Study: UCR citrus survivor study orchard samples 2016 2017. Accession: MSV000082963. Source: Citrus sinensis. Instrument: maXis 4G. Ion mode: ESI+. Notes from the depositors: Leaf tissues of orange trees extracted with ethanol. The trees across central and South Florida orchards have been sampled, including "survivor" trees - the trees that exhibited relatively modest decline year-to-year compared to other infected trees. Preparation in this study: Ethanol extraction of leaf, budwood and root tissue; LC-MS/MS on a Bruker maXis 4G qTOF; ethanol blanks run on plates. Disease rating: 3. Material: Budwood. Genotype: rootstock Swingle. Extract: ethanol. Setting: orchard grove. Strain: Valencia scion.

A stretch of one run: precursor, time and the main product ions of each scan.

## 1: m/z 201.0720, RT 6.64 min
#mass,RelativeIntensity
129.068,11
167.091,11
172.148,13
176.979,24
178.057,100
179.058,15
180.777,18
187.062,68
194.985,11
201.074,49

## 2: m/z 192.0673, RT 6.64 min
#mass,RelativeIntensity
139.036,10
169.050,15
178.008,10
178.055,100
178.229,8
180.105,9
181.061,10
187.063,79
190.076,12
192.065,10

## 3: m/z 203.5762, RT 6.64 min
#mass,RelativeIntensity
147.114,7
169.050,12
178.013,5
178.058,100
178.208,6
187.060,49
190.064,29
192.068,16
199.069,12
201.074,72

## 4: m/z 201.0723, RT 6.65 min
#mass,RelativeIntensity
160.984,18
171.049,20
172.038,17
176.976,37
177.972,25
178.057,66
179.058,17
187.064,100
194.994,31
201.072,31

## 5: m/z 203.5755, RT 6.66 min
#mass,RelativeIntensity
105.072,9
119.088,8
171.051,10
174.831,8
178.057,100
186.047,7
187.062,63
190.060,33
199.075,11
201.071,55

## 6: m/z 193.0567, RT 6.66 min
#mass,RelativeIntensity
115.057,20
135.041,27
161.036,50
170.037,22
178.057,100
179.047,23
187.028,18
187.060,23
190.068,32
193.056,35

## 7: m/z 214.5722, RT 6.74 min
#mass,RelativeIntensity
111.074,11
125.986,17
143.994,22
161.039,13
162.005,16
165.187,12
175.039,15
193.054,28
203.066,100
212.068,77

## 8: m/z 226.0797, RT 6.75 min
#mass,RelativeIntensity
171.075,24
175.038,66
188.031,42
203.065,93
212.069,81
213.055,39
214.055,100
215.069,25
223.058,25
224.076,26

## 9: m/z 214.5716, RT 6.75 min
#mass,RelativeIntensity
84.957,9
143.998,14
159.021,8
170.041,10
182.044,11
184.037,20
188.037,9
194.063,8
203.064,96
212.069,100

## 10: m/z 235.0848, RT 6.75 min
#mass,RelativeIntensity
191.032,7
191.043,9
194.059,12
203.064,50
203.228,5
211.896,6
212.068,100
213.070,5
221.074,20
226.079,19

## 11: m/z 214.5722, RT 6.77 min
#mass,RelativeIntensity
140.012,12
162.043,13
170.043,16
175.028,12
181.094,12
185.099,13
191.043,24
194.058,24
203.065,100
212.068,69

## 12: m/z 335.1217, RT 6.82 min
#mass,RelativeIntensity
203.030,17
234.883,18
245.982,17
253.301,16
254.880,21
267.956,17
295.291,17
297.894,16
326.171,18
335.125,100

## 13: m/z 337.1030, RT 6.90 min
#mass,RelativeIntensity
96.995,12
188.967,14
200.072,14
250.039,14
277.113,11
290.091,19
310.025,12
317.787,11
320.856,11
337.103,100

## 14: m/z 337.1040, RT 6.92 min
#mass,RelativeIntensity
177.029,100
223.081,75
245.130,75
251.069,70
259.088,88
267.982,85
280.983,90
290.916,95
294.919,83
335.125,98

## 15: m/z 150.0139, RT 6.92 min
#mass,RelativeIntensity
89.059,33
107.063,18
107.088,26
110.008,21
110.953,20
123.022,19
123.993,21
128.018,29
146.013,24
150.015,100

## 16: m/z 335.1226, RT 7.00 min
#mass,RelativeIntensity
195.071,11
258.924,10
274.089,11
281.894,12
284.922,10
294.921,40
313.145,10
314.943,13
333.199,11
335.124,100

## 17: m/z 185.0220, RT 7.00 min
#mass,RelativeIntensity
134.126,16
142.982,17
152.037,16
156.958,20
161.033,100
161.969,20
162.013,20
170.037,21
182.029,18
183.046,16

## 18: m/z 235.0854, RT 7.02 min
#mass,RelativeIntensity
155.085,15
161.038,20
166.030,23
175.034,100
184.037,98
203.064,82
212.053,25
217.184,18
224.082,26
226.084,15

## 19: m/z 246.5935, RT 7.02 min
#mass,RelativeIntensity
130.988,35
152.061,30
184.040,100
189.052,62
193.046,36
203.061,39
205.775,38
213.063,38
226.003,32
234.068,53

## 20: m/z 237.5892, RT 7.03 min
#mass,RelativeIntensity
166.026,15
175.035,97
184.039,85
193.037,15
194.061,21
203.067,50
212.069,36
215.075,21
226.083,29
235.085,100

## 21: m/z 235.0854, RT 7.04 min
#mass,RelativeIntensity
133.039,14
153.023,14
175.031,100
184.039,82
194.054,18
196.047,19
203.064,98
215.104,15
226.078,20
235.085,31

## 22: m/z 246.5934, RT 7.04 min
#mass,RelativeIntensity
175.031,53
189.054,100
212.145,50
214.053,76
221.926,53
223.146,70
228.080,57
229.088,57
234.067,71
241.046,84

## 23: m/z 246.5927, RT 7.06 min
#mass,RelativeIntensity
131.048,65
160.019,91
175.105,88
184.034,98
189.047,100
205.764,77
212.148,77
221.077,79
223.073,93
224.076,70

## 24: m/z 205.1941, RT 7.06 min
#mass,RelativeIntensity
124.122,17
148.903,16
170.028,10
174.976,13
175.031,11
178.125,12
178.165,15
180.051,13
191.053,12
205.196,100

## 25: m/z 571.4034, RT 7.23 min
#mass,RelativeIntensity
159.116,25
161.129,23
197.131,19
257.224,21
337.215,21
381.307,17
451.319,20
452.319,19
553.383,21
571.402,100

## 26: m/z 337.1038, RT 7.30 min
#mass,RelativeIntensity
177.042,30
195.062,16
237.063,14
270.935,12
302.775,12
303.672,11
314.683,31
323.696,20
335.218,14
337.108,100

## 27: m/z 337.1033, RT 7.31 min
#mass,RelativeIntensity
105.072,12
178.050,11
195.052,31
202.950,12
208.095,12
232.141,10
237.123,15
308.913,13
314.677,20
337.106,100

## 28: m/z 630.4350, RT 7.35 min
#mass,RelativeIntensity
135.115,10
163.070,9
198.112,11
203.177,10
295.239,8
303.182,14
363.020,8
606.446,8
612.429,54
630.426,100

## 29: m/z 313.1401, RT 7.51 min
#mass,RelativeIntensity
149.058,18
215.063,15
217.083,13
250.939,14
251.067,12
257.073,16
270.114,13
271.098,16
305.860,13
313.143,100

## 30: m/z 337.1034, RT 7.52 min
#mass,RelativeIntensity
188.915,10
229.934,20
253.952,11
266.960,17
276.913,16
289.907,12
308.905,16
324.097,17
335.122,33
337.102,100
